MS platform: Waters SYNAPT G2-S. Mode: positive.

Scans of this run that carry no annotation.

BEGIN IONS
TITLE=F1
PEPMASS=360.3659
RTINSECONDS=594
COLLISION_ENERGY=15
91.046 10
91.091 1
236.075 2
256.260 2
268.298 30
269.304 18
271.118 1
317.105 2
348.789 1
360.366 100
END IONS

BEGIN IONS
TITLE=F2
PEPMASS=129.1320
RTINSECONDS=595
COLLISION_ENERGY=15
84.293 29
90.648 45
112.104 100
END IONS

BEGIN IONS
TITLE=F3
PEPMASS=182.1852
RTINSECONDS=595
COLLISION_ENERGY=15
95.054 100
110.089 83
115.079 31
140.099 44
165.097 44
182.189 84
END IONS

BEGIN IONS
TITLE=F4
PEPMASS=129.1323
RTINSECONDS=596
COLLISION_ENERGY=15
103.048 87
112.104 100
115.917 20
END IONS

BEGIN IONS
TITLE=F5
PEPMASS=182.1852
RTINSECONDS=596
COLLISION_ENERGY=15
68.044 100
100.105 35
142.045 32
165.097 16
182.187 78
END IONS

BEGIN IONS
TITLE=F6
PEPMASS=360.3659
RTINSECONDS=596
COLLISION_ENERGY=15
91.047 15
137.090 2
187.103 1
235.272 1
259.117 1
268.297 28
269.301 8
319.706 1
321.867 1
360.366 100
END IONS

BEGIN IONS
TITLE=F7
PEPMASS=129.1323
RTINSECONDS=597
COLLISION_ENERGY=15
84.074 59
111.087 100
112.105 97
END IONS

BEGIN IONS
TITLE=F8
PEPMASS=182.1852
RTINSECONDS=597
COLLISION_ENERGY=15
83.078 31
93.064 15
106.056 57
126.084 25
182.185 100
END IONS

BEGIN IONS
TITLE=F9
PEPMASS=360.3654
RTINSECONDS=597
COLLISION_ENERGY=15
91.046 3
91.049 4
268.225 2
268.298 35
269.300 6
269.306 3
270.308 3
299.229 1
354.135 1
360.366 100
END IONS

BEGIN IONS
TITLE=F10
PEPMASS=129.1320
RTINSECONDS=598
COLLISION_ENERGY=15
84.073 64
84.077 100
112.105 48
112.151 17
END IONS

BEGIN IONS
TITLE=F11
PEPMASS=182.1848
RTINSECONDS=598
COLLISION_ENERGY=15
93.050 13
100.951 13
137.101 33
150.030 15
153.058 16
154.077 33
182.184 100
END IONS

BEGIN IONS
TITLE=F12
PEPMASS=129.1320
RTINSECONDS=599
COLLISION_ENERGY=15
84.075 13
90.186 61
112.106 100
END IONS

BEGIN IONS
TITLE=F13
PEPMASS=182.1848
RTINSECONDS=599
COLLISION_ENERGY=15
98.089 40
100.105 41
165.132 77
182.182 100
END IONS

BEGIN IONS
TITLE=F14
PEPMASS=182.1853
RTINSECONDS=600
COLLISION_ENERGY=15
76.930 74
93.039 83
93.119 51
96.061 89
100.103 100
109.071 80
125.102 57
137.055 63
139.048 65
182.184 91
END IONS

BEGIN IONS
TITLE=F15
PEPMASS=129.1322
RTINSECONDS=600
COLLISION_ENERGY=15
84.073 21
112.105 100
END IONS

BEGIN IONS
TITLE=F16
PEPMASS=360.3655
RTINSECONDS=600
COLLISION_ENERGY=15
91.048 14
121.093 2
197.081 2
268.297 40
268.303 10
269.297 2
269.303 2
309.768 2
328.224 2
360.366 100
END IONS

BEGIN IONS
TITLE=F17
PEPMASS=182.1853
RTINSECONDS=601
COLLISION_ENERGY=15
95.054 9
98.969 15
100.106 71
106.059 14
150.094 12
165.099 22
182.184 100
END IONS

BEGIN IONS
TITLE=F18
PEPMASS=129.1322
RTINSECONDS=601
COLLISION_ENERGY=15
58.600 100
84.074 67
112.105 77
END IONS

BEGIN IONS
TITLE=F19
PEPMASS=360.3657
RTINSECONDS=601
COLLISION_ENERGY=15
91.047 19
157.858 2
209.126 1
254.250 2
268.299 51
269.296 3
269.303 8
319.200 2
335.070 3
360.366 100
END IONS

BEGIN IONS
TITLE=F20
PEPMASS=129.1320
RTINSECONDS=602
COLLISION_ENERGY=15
84.073 35
90.406 33
112.106 100
113.417 16
129.133 22
END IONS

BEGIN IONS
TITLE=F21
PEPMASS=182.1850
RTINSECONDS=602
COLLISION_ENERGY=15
96.078 33
108.014 16
122.081 14
123.926 13
155.076 17
166.959 15
182.187 100
END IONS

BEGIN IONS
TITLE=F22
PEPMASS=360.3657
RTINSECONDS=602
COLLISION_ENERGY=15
91.048 32
93.052 2
163.106 2
180.896 3
195.088 2
268.300 51
269.302 12
269.775 2
281.862 4
360.366 100
END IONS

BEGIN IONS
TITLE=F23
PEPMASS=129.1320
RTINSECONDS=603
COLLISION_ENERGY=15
56.040 100
91.048 71
91.218 90
END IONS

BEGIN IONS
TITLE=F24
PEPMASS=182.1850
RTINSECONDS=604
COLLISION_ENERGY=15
83.080 22
106.059 27
144.048 26
168.040 38
182.186 100
END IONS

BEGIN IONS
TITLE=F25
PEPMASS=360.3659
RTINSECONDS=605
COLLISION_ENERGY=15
91.047 15
102.921 1
111.074 1
126.040 1
252.230 1
268.298 51
269.301 6
327.960 1
354.127 2
360.366 100
END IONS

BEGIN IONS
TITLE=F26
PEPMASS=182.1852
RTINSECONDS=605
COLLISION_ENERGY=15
83.076 64
182.187 100
END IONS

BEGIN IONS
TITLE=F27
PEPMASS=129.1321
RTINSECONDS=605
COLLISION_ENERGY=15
84.075 100
112.003 20
112.105 48
END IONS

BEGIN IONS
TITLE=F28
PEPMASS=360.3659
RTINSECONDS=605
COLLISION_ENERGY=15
91.048 21
145.091 3
165.066 2
268.298 44
268.753 2
269.299 16
270.306 2
354.431 2
357.093 3
360.366 100
END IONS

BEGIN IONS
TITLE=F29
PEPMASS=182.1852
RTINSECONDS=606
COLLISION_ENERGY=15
78.042 20
80.043 38
109.069 30
110.054 15
140.033 46
182.183 100
END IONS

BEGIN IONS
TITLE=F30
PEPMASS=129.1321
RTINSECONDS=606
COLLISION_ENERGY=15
59.231 19
82.574 46
84.073 100
125.533 18
END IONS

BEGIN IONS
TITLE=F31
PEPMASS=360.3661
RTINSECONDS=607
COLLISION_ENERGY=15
91.047 10
93.063 3
201.101 1
223.106 2
268.298 36
269.302 6
300.756 3
336.936 1
344.164 2
360.367 100
END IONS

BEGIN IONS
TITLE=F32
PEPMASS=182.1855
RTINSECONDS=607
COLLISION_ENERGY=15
84.083 55
98.956 46
106.056 50
137.103 77
137.965 48
154.090 38
182.186 100
END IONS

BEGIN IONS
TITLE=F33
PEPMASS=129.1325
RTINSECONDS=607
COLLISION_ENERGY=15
84.071 100
112.107 76
129.132 39
END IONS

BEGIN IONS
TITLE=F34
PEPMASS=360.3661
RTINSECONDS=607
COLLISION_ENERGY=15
91.047 11
92.051 3
115.054 2
202.100 3
236.800 2
268.300 39
269.302 12
332.874 1
348.799 1
360.367 100
END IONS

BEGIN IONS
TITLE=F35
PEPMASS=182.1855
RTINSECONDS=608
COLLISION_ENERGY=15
98.967 38
100.107 100
148.106 57
165.020 26
182.185 94
END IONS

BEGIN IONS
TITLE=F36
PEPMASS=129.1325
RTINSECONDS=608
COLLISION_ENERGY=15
84.073 99
96.226 24
112.106 100
129.133 23
END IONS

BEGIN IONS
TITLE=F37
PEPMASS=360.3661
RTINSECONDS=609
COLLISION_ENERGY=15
91.047 17
91.982 1
92.050 4
205.114 1
259.174 2
268.297 39
269.303 10
307.089 2
309.224 1
360.366 100
END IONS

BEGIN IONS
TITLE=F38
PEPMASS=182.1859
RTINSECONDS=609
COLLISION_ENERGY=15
100.105 100
110.087 30
148.071 17
153.111 15
182.187 14
END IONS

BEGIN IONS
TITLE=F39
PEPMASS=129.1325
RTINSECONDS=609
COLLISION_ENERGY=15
84.169 100
END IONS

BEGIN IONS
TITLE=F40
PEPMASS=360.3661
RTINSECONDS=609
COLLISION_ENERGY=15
91.047 16
92.049 4
115.047 3
209.188 2
210.193 3
268.299 59
268.813 2
269.300 9
270.303 3
360.367 100
END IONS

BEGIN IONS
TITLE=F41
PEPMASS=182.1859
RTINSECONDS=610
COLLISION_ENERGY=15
55.062 55
80.045 75
83.080 42
84.081 65
96.036 88
122.077 80
168.044 44
182.185 100
END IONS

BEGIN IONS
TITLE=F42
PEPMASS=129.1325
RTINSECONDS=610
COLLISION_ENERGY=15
84.074 39
99.511 48
109.720 43
112.105 100
END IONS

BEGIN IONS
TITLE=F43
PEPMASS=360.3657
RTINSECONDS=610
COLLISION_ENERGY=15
58.058 2
91.048 11
92.050 2
147.112 3
268.298 52
269.301 12
269.310 2
270.246 4
270.310 2
360.366 100
END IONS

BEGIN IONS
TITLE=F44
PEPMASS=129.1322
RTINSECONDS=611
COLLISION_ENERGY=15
61.916 26
79.040 100
84.074 43
112.107 63
END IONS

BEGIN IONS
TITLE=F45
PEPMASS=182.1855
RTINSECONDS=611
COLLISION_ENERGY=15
69.037 18
83.080 21
151.091 16
166.093 32
176.942 40
182.188 100
END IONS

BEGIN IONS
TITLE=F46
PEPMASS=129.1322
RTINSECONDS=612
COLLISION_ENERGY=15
112.107 53
113.108 45
129.134 100
END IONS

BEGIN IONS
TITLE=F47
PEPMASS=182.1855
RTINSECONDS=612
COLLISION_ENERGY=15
106.059 96
135.084 58
166.979 69
168.045 85
168.095 69
182.189 100
END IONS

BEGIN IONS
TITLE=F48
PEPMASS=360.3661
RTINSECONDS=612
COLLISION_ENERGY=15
91.047 17
138.050 2
202.104 2
268.298 46
269.298 6
269.307 5
270.305 2
278.087 2
291.346 2
360.366 100
END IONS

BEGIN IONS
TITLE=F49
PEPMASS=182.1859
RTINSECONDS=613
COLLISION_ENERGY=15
83.075 17
123.045 26
139.047 17
168.040 41
182.186 100
END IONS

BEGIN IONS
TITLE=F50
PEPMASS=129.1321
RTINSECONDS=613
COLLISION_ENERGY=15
84.073 27
105.059 19
112.104 100
END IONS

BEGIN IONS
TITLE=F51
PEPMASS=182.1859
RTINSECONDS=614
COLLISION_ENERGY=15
94.045 83
108.060 95
155.055 67
163.116 60
166.027 52
182.187 100
END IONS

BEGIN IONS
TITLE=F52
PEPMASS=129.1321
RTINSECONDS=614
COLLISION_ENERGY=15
84.072 12
112.104 100
END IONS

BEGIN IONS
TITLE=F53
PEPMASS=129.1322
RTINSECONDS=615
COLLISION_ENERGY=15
84.073 100
85.078 26
112.106 57
END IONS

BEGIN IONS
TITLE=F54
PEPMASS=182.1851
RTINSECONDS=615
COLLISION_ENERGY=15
83.079 67
96.058 29
100.103 35
101.108 33
164.041 12
165.069 32
182.185 100
END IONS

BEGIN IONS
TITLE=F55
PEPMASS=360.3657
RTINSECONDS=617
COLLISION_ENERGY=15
91.048 36
195.074 1
255.244 3
268.298 42
269.302 3
287.182 2
306.941 2
338.829 3
350.425 1
360.366 100
END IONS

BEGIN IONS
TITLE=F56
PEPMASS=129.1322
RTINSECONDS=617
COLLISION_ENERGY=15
84.073 100
84.719 35
112.106 93
END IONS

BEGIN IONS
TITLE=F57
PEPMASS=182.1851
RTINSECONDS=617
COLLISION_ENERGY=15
98.968 37
101.110 73
113.063 39
153.089 31
166.120 67
182.184 100
END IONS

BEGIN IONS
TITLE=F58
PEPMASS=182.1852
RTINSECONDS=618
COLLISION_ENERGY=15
83.079 100
129.042 32
137.100 33
164.103 68
182.189 78
END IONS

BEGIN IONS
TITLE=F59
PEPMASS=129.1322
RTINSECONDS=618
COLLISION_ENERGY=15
84.072 46
111.087 48
112.103 36
112.107 74
113.108 100
END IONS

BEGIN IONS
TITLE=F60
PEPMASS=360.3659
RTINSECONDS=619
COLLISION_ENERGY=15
91.047 24
129.135 2
139.048 1
217.063 1
268.299 51
269.302 14
360.366 100
END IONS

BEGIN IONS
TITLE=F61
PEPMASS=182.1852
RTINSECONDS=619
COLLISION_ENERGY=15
83.078 48
93.050 98
122.089 37
125.016 59
164.099 46
165.097 54
168.064 100
END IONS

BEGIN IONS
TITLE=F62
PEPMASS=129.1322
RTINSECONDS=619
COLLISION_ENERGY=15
87.648 18
112.105 100
END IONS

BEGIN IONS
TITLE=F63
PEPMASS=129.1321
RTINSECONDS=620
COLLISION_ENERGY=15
65.376 100
79.798 62
82.890 62
84.074 67
112.105 67
END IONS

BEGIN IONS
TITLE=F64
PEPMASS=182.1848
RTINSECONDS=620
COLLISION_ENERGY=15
102.026 58
139.082 83
139.126 100
165.131 39
176.910 65
182.181 39
182.187 72
END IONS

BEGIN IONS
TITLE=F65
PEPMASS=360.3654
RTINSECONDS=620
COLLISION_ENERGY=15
91.047 18
113.022 2
169.126 1
268.298 44
269.301 6
269.310 2
270.306 1
341.403 2
346.226 2
360.366 100
END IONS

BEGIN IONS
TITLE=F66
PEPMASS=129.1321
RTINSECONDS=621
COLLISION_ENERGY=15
84.067 56
112.068 53
112.105 100
END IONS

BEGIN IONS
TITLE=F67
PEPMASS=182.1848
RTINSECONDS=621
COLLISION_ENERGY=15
81.036 66
98.971 77
106.059 74
107.069 61
152.103 100
165.097 44
166.120 38
182.182 100
END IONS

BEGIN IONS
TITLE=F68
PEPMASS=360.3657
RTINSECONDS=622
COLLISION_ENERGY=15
91.047 18
92.051 3
139.106 1
212.090 2
247.311 2
268.299 56
269.300 5
269.306 4
342.663 1
360.366 100
END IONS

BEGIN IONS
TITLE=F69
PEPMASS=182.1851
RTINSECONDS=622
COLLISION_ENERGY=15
82.047 32
86.017 20
96.064 30
100.106 48
123.085 44
153.105 32
165.095 27
166.119 48
166.980 31
182.185 100
END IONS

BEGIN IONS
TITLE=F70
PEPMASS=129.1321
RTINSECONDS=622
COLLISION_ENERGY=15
72.074 100
112.105 100
129.133 40
END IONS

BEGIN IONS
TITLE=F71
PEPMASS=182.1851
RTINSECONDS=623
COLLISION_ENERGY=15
56.051 32
73.899 13
141.065 22
168.040 17
182.187 100
END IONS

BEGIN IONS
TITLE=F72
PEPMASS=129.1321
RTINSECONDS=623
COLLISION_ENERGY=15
84.074 53
84.291 21
109.789 35
112.105 100
END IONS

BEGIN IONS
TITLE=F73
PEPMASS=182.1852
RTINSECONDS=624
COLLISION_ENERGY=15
150.035 41
166.984 41
182.181 58
182.187 100
END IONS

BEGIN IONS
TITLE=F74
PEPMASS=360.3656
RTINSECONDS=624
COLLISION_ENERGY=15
91.047 29
136.107 2
149.099 3
150.097 2
215.116 2
243.162 2
268.299 65
269.196 1
269.300 14
360.366 100
END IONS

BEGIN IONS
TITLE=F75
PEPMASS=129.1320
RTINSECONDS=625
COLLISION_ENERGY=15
85.078 71
111.084 90
112.105 100
END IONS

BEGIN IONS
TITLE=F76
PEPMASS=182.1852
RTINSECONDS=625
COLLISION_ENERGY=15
100.107 74
110.062 45
139.090 49
182.184 100
END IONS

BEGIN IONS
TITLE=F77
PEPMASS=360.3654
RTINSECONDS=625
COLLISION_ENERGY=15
91.047 14
92.050 2
212.237 2
257.230 2
264.026 1
268.299 41
269.302 4
310.372 2
342.233 1
360.366 100
END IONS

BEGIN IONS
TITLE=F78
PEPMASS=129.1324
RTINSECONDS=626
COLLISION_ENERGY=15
84.035 46
84.072 100
112.110 45
127.579 27
END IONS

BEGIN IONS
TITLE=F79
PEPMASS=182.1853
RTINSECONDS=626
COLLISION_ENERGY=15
84.073 45
100.106 61
169.948 71
182.188 100
END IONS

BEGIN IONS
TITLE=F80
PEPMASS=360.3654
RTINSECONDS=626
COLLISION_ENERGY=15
65.031 2
91.047 16
153.087 1
178.081 3
268.299 48
269.303 27
270.308 5
286.314 2
329.964 1
360.367 100
END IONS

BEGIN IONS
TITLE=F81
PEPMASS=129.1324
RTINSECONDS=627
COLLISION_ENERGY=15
84.075 51
112.105 100
113.112 40
129.136 32
END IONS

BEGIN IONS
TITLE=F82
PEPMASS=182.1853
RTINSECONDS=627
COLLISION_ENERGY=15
78.026 32
83.079 100
84.059 50
111.084 20
136.083 64
143.056 18
155.053 22
182.185 88
END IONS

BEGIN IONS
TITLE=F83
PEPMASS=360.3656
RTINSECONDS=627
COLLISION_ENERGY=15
91.047 11
170.161 6
197.245 2
268.298 39
269.300 7
270.244 3
270.308 3
285.191 2
329.395 2
360.366 100
END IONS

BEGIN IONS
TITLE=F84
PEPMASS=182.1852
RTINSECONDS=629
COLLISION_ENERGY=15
160.318 24
165.091 25
182.184 100
END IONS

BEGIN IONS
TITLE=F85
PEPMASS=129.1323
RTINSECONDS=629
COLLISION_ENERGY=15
84.073 100
85.078 21
112.102 36
112.107 37
129.134 69
END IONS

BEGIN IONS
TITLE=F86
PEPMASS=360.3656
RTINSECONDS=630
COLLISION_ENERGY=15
91.047 15
105.064 2
268.299 31
269.302 8
270.310 4
290.242 2
294.354 1
309.941 1
336.133 4
360.366 100
END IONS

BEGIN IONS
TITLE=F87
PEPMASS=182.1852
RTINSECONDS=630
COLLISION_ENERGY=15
83.077 12
91.046 27
105.061 21
150.034 40
182.185 100
END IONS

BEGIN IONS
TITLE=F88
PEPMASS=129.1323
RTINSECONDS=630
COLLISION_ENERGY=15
84.075 65
112.107 100
END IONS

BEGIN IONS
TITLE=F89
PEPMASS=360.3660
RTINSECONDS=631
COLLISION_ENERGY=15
91.047 18
95.076 3
135.168 3
166.912 2
250.178 3
268.298 54
268.894 2
269.301 15
344.250 3
360.366 100
END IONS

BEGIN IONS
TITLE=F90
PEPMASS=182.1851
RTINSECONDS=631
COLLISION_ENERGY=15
73.037 62
83.076 54
100.105 49
121.072 29
137.101 30
155.110 41
166.027 83
168.083 100
END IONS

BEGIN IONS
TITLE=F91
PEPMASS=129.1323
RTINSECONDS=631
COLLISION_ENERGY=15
84.073 100
113.107 25
117.048 33
129.130 35
END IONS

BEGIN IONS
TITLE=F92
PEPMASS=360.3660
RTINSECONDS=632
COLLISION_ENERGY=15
58.058 4
91.048 14
239.857 3
268.298 32
269.300 7
269.306 3
271.119 3
290.202 4
317.164 2
360.366 100
END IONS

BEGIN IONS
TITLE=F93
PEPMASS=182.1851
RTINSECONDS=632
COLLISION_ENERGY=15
83.080 19
100.105 16
101.924 28
107.068 59
116.052 37
141.094 31
152.059 37
155.053 36
182.185 100
END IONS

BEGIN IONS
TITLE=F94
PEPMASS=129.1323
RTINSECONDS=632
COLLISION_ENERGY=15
84.075 65
84.079 100
85.078 96
112.107 45
END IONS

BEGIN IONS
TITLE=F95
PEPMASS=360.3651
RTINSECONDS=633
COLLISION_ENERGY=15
84.916 3
91.047 21
142.075 2
209.107 2
268.297 44
269.304 8
290.890 2
306.063 2
322.122 2
360.366 100
END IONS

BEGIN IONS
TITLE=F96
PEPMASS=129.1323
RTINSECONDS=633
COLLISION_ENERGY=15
84.073 14
112.106 100
127.045 16
129.129 30
END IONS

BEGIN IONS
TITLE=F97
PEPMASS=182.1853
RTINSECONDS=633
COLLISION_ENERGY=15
83.081 29
95.043 57
100.104 51
111.086 82
123.049 49
174.180 18
182.186 100
END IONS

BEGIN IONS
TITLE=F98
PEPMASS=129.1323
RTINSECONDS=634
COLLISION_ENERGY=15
112.105 89
115.406 100
END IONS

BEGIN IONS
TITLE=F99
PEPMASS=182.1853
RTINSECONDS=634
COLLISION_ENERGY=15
96.045 42
138.093 50
153.108 57
165.051 62
182.184 100
END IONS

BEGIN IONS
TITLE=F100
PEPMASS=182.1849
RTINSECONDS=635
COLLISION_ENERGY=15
90.996 15
110.064 30
131.082 20
137.103 15
150.040 48
156.915 19
182.188 100
END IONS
